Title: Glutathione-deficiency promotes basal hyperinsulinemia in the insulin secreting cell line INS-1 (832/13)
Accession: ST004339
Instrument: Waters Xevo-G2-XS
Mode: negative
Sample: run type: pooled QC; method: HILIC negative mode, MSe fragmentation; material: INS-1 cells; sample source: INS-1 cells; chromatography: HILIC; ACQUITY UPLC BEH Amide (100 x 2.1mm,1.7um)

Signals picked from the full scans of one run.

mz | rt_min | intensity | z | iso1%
357.013 | 0.52 | 3.0e4 | - | -
295.263 | 0.55 | 3.3e4 | - | -
119.975 | 0.56 | 3.5e4 | - | -
158.060 | 0.56 | 3.4e4 | - | -
437.242 | 0.56 | 2.2e4 | - | -
193.086 | 0.56 | 2.1e4 | - | -
99.925 | 0.56 | 9.3e3 | - | -
185.154 | 0.58 | 5.4e4 | - | -
348.221 | 0.60 | 6.6e4 | - | -
320.189 | 0.60 | 5.1e4 | - | -
836.555 | 0.60 | 4.0e4 | - | -
893.539 | 0.60 | 3.1e4 | - | -
468.216 | 0.60 | 2.1e4 | - | -
309.278 | 0.61 | 7.3e4 | - | -
756.494 | 0.61 | 6.9e4 | - | -
713.439 | 0.61 | 4.8e4 | 1 | 43
307.263 | 0.61 | 3.3e4 | - | -
689.440 | 0.61 | 2.1e4 | - | -
737.443 | 0.61 | 2.0e4 | - | -
705.466 | 0.61 | 2.0e4 | - | -
727.459 | 0.61 | 1.9e4 | - | -
886.603 | 0.61 | 1.5e4 | - | -
904.498 | 0.63 | 3.6e4 | - | -
180.032 | 0.63 | 2.8e4 | - | -
396.245 | 0.63 | 9.3e3 | - | -
358.990 | 0.63 | 6.2e3 | - | -
398.336 | 0.63 | 6.0e3 | - | -
137.023 | 0.65 | 5.9e4 | - | -
589.516 | 0.65 | 5.7e4 | - | -
357.150 | 0.65 | 4.4e4 | - | -
351.251 | 0.65 | 4.0e4 | - | -
587.499 | 0.65 | 3.8e4 | - | -
585.486 | 0.65 | 2.9e4 | - | -
93.033 | 0.65 | 2.5e4 | - | -
465.306 | 0.65 | 1.1e4 | - | -
378.163 | 0.65 | 1.0e4 | - | -
1049.743 | 0.65 | 9.7e3 | 1 | 61
1047.721 | 0.65 | 6.3e3 | - | -
1052.761 | 0.65 | 6.1e3 | - | -
337.235 | 0.67 | 4.5e4 | - | -
559.467 | 0.67 | 3.6e4 | - | -
557.455 | 0.67 | 3.2e4 | - | -
531.437 | 0.67 | 2.4e4 | - | -
156.994 | 0.67 | 2.0e4 | - | -
1023.726 | 0.67 | 9.6e3 | - | -
549.431 | 0.67 | 9.5e3 | - | -
115.074 | 0.67 | 8.9e3 | - | -
114.934 | 0.67 | 4.8e3 | - | -
316.084 | 0.68 | 6.8e4 | - | -
505.422 | 0.68 | 6.3e4 | 1 | 30
367.144 | 0.68 | 6.0e4 | - | -
499.363 | 0.68 | 4.5e4 | - | -
239.201 | 0.68 | 2.2e4 | - | -
187.095 | 0.68 | 1.8e4 | - | -
121.028 | 0.68 | 1.7e4 | - | -
697.517 | 0.68 | 1.1e4 | - | -
135.969 | 0.68 | 6.3e3 | - | -
409.332 | 0.68 | 4.7e3 | - | -
780.513 | 0.70 | 5.0e4 | - | -
148.039 | 0.70 | 4.2e4 | - | -
341.269 | 0.70 | 3.9e4 | - | -
369.299 | 0.70 | 3.7e4 | 1 | 23
397.330 | 0.70 | 2.7e4 | - | -
383.316 | 0.70 | 2.5e4 | - | -
358.152 | 0.70 | 2.1e4 | - | -
223.170 | 0.70 | 1.6e4 | - | -
415.226 | 0.72 | 7.2e4 | - | -
342.265 | 0.73 | 7.4e4 | - | -
449.324 | 0.73 | 4.0e4 | - | -
453.395 | 0.73 | 3.5e4 | - | -
705.471 | 0.73 | 3.4e4 | 1 | 52
439.381 | 0.73 | 3.3e4 | - | -
425.360 | 0.73 | 3.1e4 | - | -
495.436 | 0.73 | 2.1e4 | - | -
481.426 | 0.73 | 2.0e4 | - | -
707.481 | 0.73 | 1.4e4 | - | -
327.233 | 0.75 | 7.0e4 | - | -
836.539 | 0.75 | 6.9e4 | 1 | 54
904.608 | 0.75 | 6.7e4 | 1 | 55
896.638 | 0.75 | 5.5e4 | - | -
918.621 | 0.75 | 5.3e4 | 1 | 59
920.639 | 0.75 | 4.6e4 | - | -
907.628 | 0.75 | 2.6e4 | - | -
669.452 | 0.75 | 2.5e4 | - | -
774.821 | 0.75 | 1.9e4 | - | -
445.268 | 0.75 | 1.7e4 | - | -
698.489 | 0.77 | 7.0e4 | - | -
754.537 | 0.77 | 6.8e4 | - | -
673.477 | 0.77 | 3.3e4 | 1 | 37
659.468 | 0.77 | 1.2e4 | - | -
713.495 | 0.79 | 3.6e4 | - | -
643.431 | 0.79 | 1.3e4 | - | -
341.195 | 0.79 | 4.6e3 | - | -
1088.826 | 0.80 | 4.3e3 | 1 | 67
1010.781 | 0.80 | 3.5e3 | - | -
225.107 | 0.82 | 1.6e4 | - | -
340.203 | 0.82 | 1.1e4 | - | -
860.629 | 0.82 | 8.6e3 | - | -
1036.794 | 0.82 | 7.4e3 | 1 | 61
1038.810 | 0.82 | 6.5e3 | 1 | 56
887.659 | 0.82 | 5.7e3 | - | -
1066.841 | 0.82 | 4.2e3 | - | -
1092.856 | 0.82 | 3.3e3 | - | -
816.863 | 0.82 | 3.3e3 | - | -
213.184 | 0.82 | 2.8e3 | - | -
256.233 | 0.84 | 5.0e4 | 1 | 10
171.137 | 0.84 | 4.3e4 | - | -
1014.811 | 0.84 | 1.1e4 | 1 | 54
158.059 | 0.84 | 1.1e4 | - | -
1040.827 | 0.84 | 8.8e3 | 1 | 70
661.514 | 0.84 | 7.7e3 | - | -
1064.828 | 0.84 | 7.0e3 | - | -
337.236 | 0.84 | 4.8e3 | - | -
201.112 | 0.84 | 4.0e3 | - | -
298.155 | 0.84 | 4.0e3 | - | -
1070.740 | 0.84 | 2.5e3 | - | -
129.090 | 0.85 | 2.3e4 | - | -
1012.797 | 0.85 | 1.0e4 | 1 | 59
986.785 | 0.85 | 7.3e3 | 1 | 61
802.847 | 0.85 | 6.4e3 | - | -
321.207 | 0.85 | 6.0e3 | - | -
285.269 | 0.85 | 4.9e3 | - | -
804.863 | 0.85 | 4.2e3 | - | -
242.101 | 0.85 | 3.9e3 | - | -
474.281 | 0.85 | 3.7e3 | - | -
476.277 | 0.85 | 3.4e3 | - | -
210.056 | 0.85 | 3.3e3 | - | -
311.295 | 0.85 | 3.2e3 | - | -
1056.732 | 0.85 | 3.1e3 | - | -
1091.854 | 0.85 | 2.6e3 | - | -
1082.747 | 0.85 | 2.3e3 | - | -
1042.840 | 0.87 | 4.9e3 | 1 | 55
351.253 | 0.87 | 4.3e3 | - | -
239.128 | 0.87 | 4.0e3 | - | -
215.072 | 0.87 | 3.3e3 | - | -
655.430 | 0.87 | 3.1e3 | - | -
888.669 | 0.89 | 2.3e4 | 1 | 47
255.084 | 0.89 | 1.8e4 | - | -
914.684 | 0.89 | 1.5e4 | 1 | 39
783.523 | 0.89 | 1.5e4 | - | -
249.116 | 0.89 | 1.4e4 | - | -
675.531 | 0.89 | 7.4e3 | - | -
966.718 | 0.89 | 6.4e3 | - | -
965.701 | 0.89 | 5.1e3 | - | -
149.042 | 0.89 | 3.2e3 | - | -
193.087 | 0.89 | 3.1e3 | - | -
791.064 | 0.89 | 3.0e3 | - | -
657.447 | 0.89 | 2.6e3 | - | -
266.147 | 0.89 | 2.4e3 | - | -
229.038 | 0.91 | 1.7e4 | - | -
249.112 | 0.91 | 1.4e4 | - | -
785.534 | 0.91 | 9.7e3 | - | -
158.938 | 0.91 | 5.0e3 | - | -
183.102 | 0.91 | 4.1e3 | - | -
232.922 | 0.91 | 3.8e3 | - | -
763.018 | 0.91 | 3.8e3 | - | -
762.644 | 0.91 | 3.3e3 | - | -
1089.820 | 0.91 | 2.2e3 | - | -
776.830 | 0.92 | 3.5e4 | - | -
273.066 | 0.92 | 1.1e4 | - | -
135.970 | 0.92 | 6.7e3 | - | -
178.841 | 0.92 | 3.2e3 | - | -
159.101 | 0.92 | 2.6e3 | - | -
370.294 | 0.92 | 2.4e3 | - | -
176.843 | 0.92 | 2.3e3 | - | -
777.052 | 0.92 | 2.2e3 | - | -
614.352 | 0.92 | 2.2e3 | - | -
184.001 | 0.92 | 2.1e3 | - | -
847.596 | 0.94 | 2.6e4 | - | -
295.263 | 0.94 | 2.5e4 | 1 | 21
886.655 | 0.94 | 9.8e3 | - | -
738.781 | 0.94 | 7.0e3 | - | -
146.024 | 0.94 | 4.3e3 | - | -
353.199 | 0.94 | 3.1e3 | - | -
254.078 | 0.94 | 2.9e3 | - | -
957.646 | 0.94 | 2.3e3 | - | -
872.639 | 0.96 | 7.5e4 | 1 | 39
948.670 | 0.96 | 6.5e4 | 1 | 49
976.701 | 0.96 | 3.9e4 | 1 | 49
898.653 | 0.96 | 3.3e4 | 1 | 44
974.689 | 0.96 | 2.8e4 | 1 | 53
922.655 | 0.96 | 2.5e4 | 1 | 50
185.012 | 0.96 | 2.5e4 | - | -
225.111 | 0.96 | 2.4e4 | - | -
978.719 | 0.96 | 2.2e4 | - | -
860.636 | 0.96 | 1.2e4 | 1 | 49
897.639 | 0.96 | 9.4e3 | - | -
662.471 | 0.96 | 8.8e3 | - | -
980.729 | 0.96 | 7.4e3 | - | -
421.330 | 0.96 | 6.4e3 | - | -
910.658 | 0.96 | 5.5e3 | - | -
349.167 | 0.96 | 4.5e3 | - | -
361.118 | 0.96 | 4.5e3 | - | -
449.357 | 0.96 | 4.4e3 | - | -
947.655 | 0.96 | 3.7e3 | - | -
996.673 | 0.96 | 3.4e3 | - | -
962.695 | 0.96 | 2.7e3 | - | -
716.796 | 0.97 | 4.0e4 | 1 | 6
204.122 | 0.97 | 2.0e4 | 1 | 11
248.579 | 0.97 | 1.3e4 | - | -
114.933 | 0.97 | 5.4e3 | - | -
1002.717 | 0.97 | 4.7e3 | - | -
984.772 | 0.97 | 2.5e3 | - | -
412.350 | 0.97 | 2.3e3 | - | -
810.463 | 0.99 | 4.5e4 | 1 | 37
140.985 | 0.99 | 4.1e4 | - | -
861.480 | 0.99 | 9.4e3 | - | -
717.010 | 1.01 | 5.5e3 | - | -
215.162 | 1.01 | 4.9e3 | - | -
268.739 | 1.01 | 4.8e3 | - | -
405.140 | 1.01 | 2.7e3 | - | -
96.958 | 1.03 | 1.1e4 | - | -
299.147 | 1.03 | 3.7e3 | - | -
849.576 | 1.04 | 7.0e4 | - | -
250.112 | 1.04 | 4.9e4 | - | -
99.924 | 1.04 | 5.4e3 | - | -
835.568 | 1.04 | 5.3e3 | - | -
209.091 | 1.04 | 4.8e3 | - | -
118.029 | 1.04 | 2.3e3 | - | -
421.229 | 1.04 | 2.1e3 | - | -
129.090 | 1.05 | 3.3e4 | - | -
241.070 | 1.05 | 1.0e4 | - | -
916.610 | 1.05 | 6.2e3 | 1 | 48
445.275 | 1.05 | 3.3e3 | - | -
381.231 | 1.05 | 2.8e3 | - | -
141.090 | 1.05 | 2.6e3 | - | -
428.325 | 1.05 | 2.5e3 | - | -
716.648 | 1.05 | 2.4e3 | - | -
450.359 | 1.05 | 2.4e3 | - | -
398.334 | 1.05 | 2.2e3 | - | -
400.177 | 1.07 | 4.9e3 | - | -
220.146 | 1.09 | 1.5e4 | - | -
902.595 | 1.09 | 8.4e3 | - | -
270.208 | 1.09 | 7.5e3 | - | -
908.633 | 1.09 | 7.4e3 | - | -
298.153 | 1.09 | 3.7e3 | - | -
929.616 | 1.09 | 3.1e3 | - | -
888.500 | 1.11 | 3.1e4 | 1 | 41
862.486 | 1.11 | 3.0e4 | - | -
886.493 | 1.11 | 2.6e4 | 1 | 45
860.479 | 1.11 | 2.3e4 | - | -
200.001 | 1.11 | 2.2e4 | - | -
912.506 | 1.11 | 1.0e4 | 1 | 44
185.117 | 1.11 | 9.5e3 | - | -
914.519 | 1.11 | 8.6e3 | - | -
884.482 | 1.11 | 8.6e3 | - | -
784.438 | 1.11 | 7.7e3 | - | -
910.496 | 1.11 | 5.6e3 | - | -
201.112 | 1.11 | 4.5e3 | - | -
232.925 | 1.11 | 4.3e3 | - | -
266.742 | 1.11 | 4.3e3 | - | -
926.597 | 1.11 | 4.3e3 | 1 | 64
858.473 | 1.11 | 3.6e3 | - | -
257.237 | 1.11 | 3.5e3 | - | -
917.619 | 1.11 | 3.4e3 | - | -
944.619 | 1.11 | 3.1e3 | 1 | 64
942.606 | 1.11 | 2.4e3 | - | -
704.519 | 1.12 | 6.9e3 | - | -
208.071 | 1.12 | 4.9e3 | - | -
169.047 | 1.12 | 4.0e3 | - | -
199.131 | 1.12 | 3.6e3 | - | -
847.595 | 1.14 | 2.4e4 | - | -
309.170 | 1.14 | 1.6e4 | - | -
571.277 | 1.14 | 8.2e3 | - | -
809.565 | 1.14 | 5.6e3 | - | -
417.213 | 1.14 | 5.1e3 | - | -
197.117 | 1.14 | 3.8e3 | - | -
150.987 | 1.14 | 2.6e3 | - | -
365.263 | 1.14 | 2.5e3 | - | -
363.195 | 1.14 | 2.5e3 | - | -
367.214 | 1.14 | 2.3e3 | - | -
222.791 | 1.14 | 2.2e3 | - | -
194.012 | 1.16 | 3.1e4 | 1 | 7
208.067 | 1.16 | 4.5e3 | - | -
928.607 | 1.16 | 3.8e3 | - | -
183.101 | 1.16 | 3.7e3 | - | -
256.958 | 1.16 | 2.2e3 | - | -
810.565 | 1.18 | 1.5e4 | - | -
834.571 | 1.18 | 7.8e3 | - | -
317.091 | 1.18 | 6.3e3 | - | -
269.249 | 1.18 | 6.1e3 | - | -
255.088 | 1.18 | 5.7e3 | - | -
242.101 | 1.18 | 3.9e3 | - | -
936.636 | 1.18 | 3.3e3 | - | -
585.326 | 1.18 | 2.6e3 | - | -
931.624 | 1.18 | 2.5e3 | - | -
217.106 | 1.18 | 2.5e3 | - | -
233.153 | 1.18 | 2.5e3 | - | -
1091.847 | 1.18 | 2.4e3 | - | -
459.326 | 1.18 | 2.4e3 | - | -
943.628 | 1.18 | 2.3e3 | - | -
888.577 | 1.19 | 1.3e4 | 1 | 50
875.575 | 1.19 | 1.1e4 | - | -
921.641 | 1.19 | 9.2e3 | - | -
583.317 | 1.19 | 7.7e3 | - | -
914.599 | 1.19 | 4.5e3 | 1 | 65
910.623 | 1.19 | 4.3e3 | - | -
297.242 | 1.19 | 4.0e3 | - | -
937.621 | 1.19 | 2.6e3 | - | -
239.090 | 1.19 | 2.4e3 | - | -
115.075 | 1.21 | 4.2e4 | 1 | 8
822.584 | 1.21 | 2.3e4 | - | -
165.054 | 1.21 | 1.6e4 | - | -
412.166 | 1.21 | 1.4e4 | - | -
897.630 | 1.21 | 1.4e4 | 1 | 50
924.663 | 1.21 | 1.2e4 | - | -
552.320 | 1.21 | 1.1e4 | - | -
923.646 | 1.21 | 1.0e4 | - | -
129.054 | 1.21 | 9.7e3 | - | -
383.315 | 1.21 | 9.2e3 | - | -
898.636 | 1.21 | 8.0e3 | - | -
433.330 | 1.21 | 7.0e3 | - | -
972.637 | 1.21 | 3.8e3 | 1 | 66
947.634 | 1.21 | 3.6e3 | - | -
166.060 | 1.21 | 3.6e3 | - | -
934.600 | 1.21 | 3.0e3 | 1 | 61
852.874 | 1.21 | 2.5e3 | - | -
557.297 | 1.23 | 7.5e4 | 1 | 25
338.196 | 1.23 | 1.0e4 | - | -
283.156 | 1.23 | 5.7e3 | - | -
285.206 | 1.23 | 4.6e3 | - | -
234.061 | 1.23 | 3.9e3 | - | -
972.624 | 1.23 | 3.8e3 | - | -
930.629 | 1.23 | 3.8e3 | - | -
976.662 | 1.23 | 2.9e3 | - | -
145.047 | 1.23 | 2.8e3 | - | -
403.234 | 1.23 | 2.7e3 | - | -
440.197 | 1.23 | 2.5e3 | - | -
421.222 | 1.23 | 2.3e3 | - | -
848.560 | 1.24 | 2.2e4 | - | -
332.058 | 1.24 | 1.6e4 | 1 | 16
398.094 | 1.24 | 1.3e4 | 1 | 22
79.956 | 1.24 | 9.5e3 | - | -
792.840 | 1.24 | 9.1e3 | - | -
468.191 | 1.24 | 7.3e3 | - | -
978.682 | 1.24 | 4.4e3 | 1 | 55
635.127 | 1.24 | 4.0e3 | - | -
556.279 | 1.24 | 3.8e3 | - | -
361.117 | 1.24 | 3.7e3 | - | -
767.039 | 1.24 | 3.7e3 | - | -
980.699 | 1.24 | 3.6e3 | - | -
402.053 | 1.24 | 3.3e3 | - | -
976.678 | 1.24 | 3.0e3 | - | -
970.631 | 1.24 | 2.9e3 | - | -
92.024 | 1.24 | 2.4e3 | - | -
378.084 | 1.24 | 2.3e3 | - | -
184.004 | 1.24 | 2.1e3 | - | -
356.048 | 1.26 | 3.7e4 | 1 | 18
862.562 | 1.26 | 1.8e4 | 1 | 50
107.035 | 1.26 | 1.2e4 | - | -
593.169 | 1.26 | 1.1e4 | 1 | 28
580.352 | 1.26 | 6.9e3 | 1 | 37
553.325 | 1.26 | 4.4e3 | - | -
952.662 | 1.26 | 4.4e3 | 1 | 68
543.280 | 1.26 | 3.6e3 | - | -
215.075 | 1.26 | 3.3e3 | - | -
384.320 | 1.26 | 2.6e3 | - | -
281.092 | 1.26 | 2.6e3 | - | -
435.027 | 1.26 | 2.3e3 | - | -
913.603 | 1.26 | 2.3e3 | - | -
871.601 | 1.28 | 2.1e4 | - | -
139.006 | 1.28 | 1.9e4 | - | -
735.501 | 1.28 | 1.4e4 | - | -
271.225 | 1.28 | 5.1e3 | - | -
179.033 | 1.28 | 3.8e3 | - | -
932.577 | 1.28 | 3.4e3 | - | -
659.460 | 1.28 | 3.0e3 | - | -
968.655 | 1.28 | 2.4e3 | - | -
1060.800 | 1.28 | 2.4e3 | - | -
206.050 | 1.28 | 2.2e3 | - | -
211.097 | 1.30 | 5.3e4 | - | -
167.106 | 1.30 | 2.7e4 | 1 | 11
529.268 | 1.30 | 1.3e4 | 1 | 30
547.319 | 1.30 | 8.7e3 | - | -
191.011 | 1.30 | 3.6e3 | - | -
661.460 | 1.30 | 3.5e3 | - | -
210.060 | 1.30 | 3.4e3 | - | -
942.632 | 1.30 | 3.3e3 | - | -
949.607 | 1.30 | 2.8e3 | - | -
707.466 | 1.30 | 2.4e3 | - | -
996.683 | 1.30 | 2.3e3 | - | -
523.321 | 1.31 | 1.9e4 | 1 | 30
222.079 | 1.31 | 1.3e4 | - | -
837.557 | 1.31 | 6.9e3 | - | -
115.032 | 1.31 | 5.9e3 | - | -
177.091 | 1.31 | 3.9e3 | - | -
992.659 | 1.31 | 3.3e3 | 1 | 74
147.030 | 1.31 | 3.0e3 | - | -
201.148 | 1.31 | 2.9e3 | - | -
1020.692 | 1.31 | 2.4e3 | - | -
746.789 | 1.33 | 7.6e3 | - | -
934.580 | 1.33 | 3.3e3 | - | -
993.654 | 1.33 | 2.8e3 | - | -
1018.667 | 1.33 | 2.6e3 | 1 | 88
351.247 | 1.33 | 2.5e3 | - | -
193.085 | 1.33 | 2.3e3 | - | -
866.889 | 1.33 | 2.2e3 | - | -
840.868 | 1.35 | 9.8e3 | - | -
238.037 | 1.35 | 4.7e3 | - | -
515.250 | 1.35 | 3.9e3 | - | -
